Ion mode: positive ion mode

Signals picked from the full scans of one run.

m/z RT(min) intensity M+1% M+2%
146.164 0.70 2.0e2 - -
110.002 0.72 7.4e2 - -
223.987 0.72 3.7e2 - -
200.970 0.72 2.5e2 - -
182.962 0.72 2.3e2 - -
198.940 0.72 2.2e2 - -
128.020 0.72 1.7e2 - -
151.037 0.72 1.4e2 - -
111.010 0.73 2.7e2 - -
112.007 0.73 2.5e2 8 -
114.989 0.73 1.5e2 16 -
131.127 0.74 3.3e2 - -
114.101 0.74 3.5e2 - -
878.543 0.77 2.4e2 - -
546.714 0.77 2.0e2 - -
544.713 0.78 7.5e2 - -
290.841 0.79 3.1e3 - -
206.879 0.79 1.8e3 - -
542.713 0.79 1.4e3 - -
292.843 0.79 1.1e3 - -
632.630 0.79 9.1e2 - -
716.588 0.79 9.0e2 - -
800.546 0.79 6.7e2 - -
548.676 0.79 6.1e2 - -
208.884 0.79 6.1e2 - -
464.716 0.79 5.8e2 - -
634.630 0.79 5.8e2 - -
460.755 0.79 4.9e2 - -
970.463 0.79 3.3e2 - -
968.466 0.79 3.2e2 - -
890.467 0.79 3.1e2 - -
466.715 0.79 3.1e2 - -
710.633 0.79 3.0e2 - -
794.587 0.79 2.7e2 - -
972.450 0.79 2.3e2 - -
880.538 0.79 2.3e2 - -
804.541 0.79 2.3e2 - -
636.630 0.79 2.1e2 - -
712.629 0.79 1.9e2 - -
1306.296 0.79 1.7e2 - -
